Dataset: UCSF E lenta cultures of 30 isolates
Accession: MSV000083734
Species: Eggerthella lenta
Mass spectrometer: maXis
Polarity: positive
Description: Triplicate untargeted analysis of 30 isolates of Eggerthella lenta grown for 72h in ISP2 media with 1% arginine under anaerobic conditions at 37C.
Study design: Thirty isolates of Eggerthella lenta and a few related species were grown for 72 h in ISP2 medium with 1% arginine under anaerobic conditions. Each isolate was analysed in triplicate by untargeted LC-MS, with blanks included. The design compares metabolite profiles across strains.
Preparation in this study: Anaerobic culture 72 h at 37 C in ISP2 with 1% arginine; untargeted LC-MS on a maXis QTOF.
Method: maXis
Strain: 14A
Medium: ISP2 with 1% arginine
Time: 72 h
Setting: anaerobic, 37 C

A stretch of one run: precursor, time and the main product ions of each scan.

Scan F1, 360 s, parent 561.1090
417.0321:100 125.0360:94 150.0457:81 471.6566:79 323.1548:75 169.0926:65 225.0684:64 181.1195:62 233.1125:62 475.2119:60 176.9171:59 179.0701:59 263.0661:57 433.0664:57 464.1807:56 139.0374:54 195.0948:54 337.0769:54 558.3090:54 312.1499:52 338.3940:52 558.2717:52

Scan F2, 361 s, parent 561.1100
561.1132:100 123.0436:10 559.3000:8 559.2565:8 299.0672:6 351.2023:6 240.1338:5 216.9629:5 195.1030:5 287.1533:4 311.1874:4 207.0337:4 281.0515:4 498.8348:4 113.0963:4 115.0696:4 205.0924:4 263.1311:4 269.0513:4 480.9927:4 204.1152:4 459.2179:4

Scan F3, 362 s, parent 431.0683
344.9788:100 415.0370:69 345.9786:52 326.9621:45 311.2921:17 97.0635:16 346.9750:16 296.9236:15 416.0345:14 417.0096:12 413.2699:12 314.9336:11 91.0589:11 327.9704:11 123.0386:10 167.0202:8 225.0398:8 141.0893:8 253.1171:8 85.0979:7 163.0762:7 380.2130:7

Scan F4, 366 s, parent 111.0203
88.0025:100 87.0046:87 97.0098:41 89.0013:38 77.9985:33 78.9989:29 90.9474:17 90.0089:14 79.9968:14 83.9965:14 106.0136:11 100.0191:8 96.0893:7 95.9866:7

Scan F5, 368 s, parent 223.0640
207.0352:100 223.0624:77 191.0008:72 208.0329:47 209.0132:25 191.9991:14 195.1161:8 210.0130:8 149.0216:8 195.0110:7 206.0872:7 149.1312:7 141.9635:6 146.0414:6 163.9782:6 184.9232:6 137.0943:6 161.9900:6 84.0813:6 196.9733:6 185.0465:6 206.9929:6

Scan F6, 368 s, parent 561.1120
561.1097:100 329.1531:5 79.0565:5 505.0878:4 559.3480:3 438.3507:3 330.1674:3 558.3444:3 158.1967:3 456.5501:3 97.0638:3 125.0616:3 153.0579:3 271.1176:3 408.6550:3 544.4327:3 558.1956:3 157.0235:3 347.9837:3 457.3887:3 225.0656:3 323.1158:3

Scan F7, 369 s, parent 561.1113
561.1119:100 559.2581:17 275.1651:14 264.1413:13 155.0405:13 559.3537:13 245.1115:12 139.0087:12 221.0745:12 279.1273:12 188.9760:11 124.0403:10 167.0276:10 301.0650:10 365.1308:10 197.0761:10 215.0616:10 251.1525:10 284.0720:10 299.1539:10 200.0756:10 559.3125:9

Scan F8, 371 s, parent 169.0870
109.0642:100 123.0801:71 86.9543:64 150.0535:61 143.1173:52 161.0126:50 137.9637:34 150.0369:34 150.0876:32

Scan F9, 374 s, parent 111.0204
88.0041:100 78.9997:80 97.0112:78 83.9962:69 87.0034:58 99.0100:49 106.0134:41 98.9595:31 77.9992:26 96.0108:23 108.0138:21 89.0048:19 98.0053:19 100.9576:19 86.9393:18 104.9511:17 107.0125:7 107.9518:7

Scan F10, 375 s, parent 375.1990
375.1979:100 301.1232:24 269.0013:21 145.1019:18 119.0824:18 357.0820:17 302.1306:16 245.0656:15 208.0899:13 139.0546:13 86.0627:12 287.0060:12 335.1592:12 147.0824:11 115.0526:11 319.1600:11 137.0557:11 159.1196:10 196.0827:10 166.9823:10 202.0110:10 187.1561:10

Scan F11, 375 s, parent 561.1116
561.1125:100 123.0441:14 559.1390:11 154.0394:10 501.0838:10 139.0736:9 344.0314:9 223.0657:9 343.3099:8 559.2688:8 559.3893:8 119.0814:8 281.2927:8 146.0978:8 189.0416:8 345.1765:8 559.1902:8 371.9558:8 540.2519:8 217.8755:7 255.1157:7 353.0334:7

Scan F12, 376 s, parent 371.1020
285.0118:100 355.0714:97 266.9999:47 356.0710:29 268.9788:22 286.0111:22 250.9700:20 91.0568:19 299.0624:18 357.0693:17 268.0029:14 281.0532:11 248.9876:10 265.0178:10 283.0309:8 151.0245:8 178.9643:7 222.9361:7 287.0065:6 191.0014:6 300.0651:6 207.0364:5

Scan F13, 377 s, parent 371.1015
355.0700:100 285.0106:75 266.9998:49 356.0707:27 268.9805:24 250.9684:19 91.0575:17 299.0617:17 357.0673:15 286.0108:14 281.0504:13 149.0457:11 248.9879:11 265.0204:10 287.0079:10 267.9996:9 283.0319:8 178.9646:7 191.0012:6 133.0142:5 151.0230:5 225.0435:5

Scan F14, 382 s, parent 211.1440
211.1462:100 98.0590:23 95.0842:14 183.1449:12 166.0837:12 98.9750:11 195.0581:9 108.0797:8 150.1227:6 99.0687:5 141.0651:5

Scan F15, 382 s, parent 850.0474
808.0024:100 809.0054:27 228.9117:23 245.9326:19 850.0445:16 212.9140:15 131.0697:13 299.2587:11 195.1031:11 675.9910:11 237.1061:11 543.9708:11 227.9349:10 491.2832:9 807.9377:9 319.9249:9 224.9634:8 221.1091:8 709.3327:8 734.9442:8 215.1209:8 447.2684:8

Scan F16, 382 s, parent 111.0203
88.0032:100 97.0095:83 89.0030:26 83.9962:20 78.9982:19 98.0073:17 100.0194:13 84.9947:12 101.0109:11 82.9950:11 93.0427:10 109.0188:9 99.1190:8 77.9996:8 90.9481:6 96.0068:4

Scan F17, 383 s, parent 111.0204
97.0085:100 88.0049:97 106.0145:66 98.0013:31 77.9979:27 87.0043:27 78.9985:26 96.0083:20 109.0175:14 89.0029:13 100.0099:13 83.9954:9 98.9965:7 108.0241:7 91.0080:6 79.0143:5 92.9984:5 99.9466:5 82.9936:5 90.0229:5 101.0108:4

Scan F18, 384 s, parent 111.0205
88.0038:100 78.9984:76 87.0037:73 97.0069:36 107.0133:35 98.0053:32 89.0024:28 79.9964:25 100.0116:24 91.1277:20 84.9958:17 98.9973:16 95.9995:13 111.0199:12 106.0040:12 77.9987:7 109.0177:7

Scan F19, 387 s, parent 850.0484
808.0065:100 299.2607:28 809.0008:27 675.9692:26 227.9254:18 123.0402:15 248.9163:14 850.0382:13 246.9180:10 139.0071:10 162.0572:10 198.0887:9 152.0694:9 245.9360:8 482.9695:8 439.2271:8 109.1027:8 320.9127:8 847.4201:8 848.4429:7 166.0265:7 377.2354:7

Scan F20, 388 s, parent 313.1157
299.0604:100 225.0447:63 283.0307:45 281.0550:43 207.0315:40 300.0615:40 209.0135:29 191.0002:27 223.0651:23 266.9981:23 265.0230:22 301.0563:22 181.0853:19 248.9891:19 208.0349:13 175.9778:13 223.0273:12 249.9866:12 284.0277:12 210.9931:12 226.0384:11 123.0436:10

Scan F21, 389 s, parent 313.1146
299.0637:100 281.0519:29 300.0641:29 207.0334:24 225.0422:24 267.0003:18 283.0316:17 301.0598:17 282.0537:11 248.9883:10 265.0186:10 191.0010:9 209.0134:8 223.0651:7 227.0260:7 268.0001:5 226.0437:4 249.9953:4 229.0015:4 311.1501:4 205.0157:3 266.0249:3

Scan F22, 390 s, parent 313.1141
299.0625:100 281.0529:24 300.0649:17 225.0433:16 283.0315:12 301.0605:11 267.0005:11 265.0205:8 191.0007:7 248.9906:6 282.0573:6 223.0660:5 207.0337:4 194.9962:3 91.0577:3 179.0002:3 284.0428:2 123.0436:2 205.0195:2 209.0160:2 268.0008:2 226.0422:2

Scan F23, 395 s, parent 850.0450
807.9997:100 675.9732:14 809.0107:11 164.9612:10 246.9198:10 850.0436:9 319.9327:9 415.2047:8 350.9438:7 407.2026:7 263.1693:7 471.9676:7 295.1108:7 205.9236:6 351.1841:6 457.1996:6 353.2188:6 379.1749:6 279.1310:6 151.1109:6 256.9641:6 288.1208:6

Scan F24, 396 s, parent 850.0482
808.0013:100 245.9345:21 165.9439:15 808.9915:15 237.1089:14 299.2590:14 263.9507:13 847.5737:12 300.2631:12 675.9861:12 451.9537:11 848.4591:10 247.1707:9 463.3272:9 343.1978:9 809.0594:9 210.0874:8 250.1090:8 850.0491:8 126.0563:8 139.0079:7 209.0746:7

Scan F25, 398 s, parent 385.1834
207.0317:100 223.0634:90 225.0416:78 191.0019:53 197.0769:36 149.0421:32 123.0424:30 137.0941:24 299.0652:22 79.0558:22 281.0500:21 179.0700:19 237.1077:16 253.0986:16 311.1508:15 205.0219:12 209.0064:12 121.0537:11 181.1268:11 255.1273:11 205.0681:11 227.0177:11

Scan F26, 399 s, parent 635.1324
635.1321:100 166.0654:9 225.0542:9 329.1547:8 159.1153:8 137.0948:8 487.3770:8 471.2061:8 95.0109:7 111.0793:7 325.1567:7 149.0592:7 219.9654:7 138.8989:7 633.4095:7 539.2817:6 189.0034:6 225.9783:6 242.9822:6 249.9650:6 117.9607:6 313.1636:6

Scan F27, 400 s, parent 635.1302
635.1332:100 123.0816:14 633.2779:12 118.0665:9 212.0482:9 633.4682:9 166.0533:8 179.1024:8 195.1998:8 161.1232:8 82.9421:8 252.1550:8 139.0076:8 233.2302:8 295.1524:8 311.1498:8 98.0666:7 123.1157:7 305.1713:7 155.0699:7 358.1497:7 631.4781:7

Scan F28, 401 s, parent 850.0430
807.9989:100 809.0073:26 850.0494:25 675.9799:20 451.9559:11 415.0162:10 123.0775:9 375.1647:8 177.9420:8 309.1741:8 340.9245:8 99.0442:8 207.1004:8 471.9779:8 151.9930:7 299.2537:7 140.0753:7 191.0753:7 228.9151:7 307.1664:7 461.2097:7 158.9904:7

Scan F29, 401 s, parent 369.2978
369.2992:100 237.1074:12 355.0685:12 121.0633:7 356.0757:7 367.1771:6 367.1335:5 285.0172:5 125.0617:5 137.0576:4 99.0435:4 181.0836:4 268.9724:4 150.0484:4 183.0547:4 231.1740:4 138.0641:3 277.1813:3 137.0952:3 179.1101:3 223.0740:3 216.0743:3

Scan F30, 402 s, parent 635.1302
635.1292:100 633.3293:9 329.1603:9 633.2745:6 385.1830:6 255.1246:5 97.1013:5 137.0556:5 201.1071:5 289.1485:5 333.0838:5 633.4601:5 626.0149:5 197.1096:4 297.1369:4 367.1937:4 277.1807:4 588.0373:4 195.0944:4 305.2127:4 401.9971:4 162.1006:4
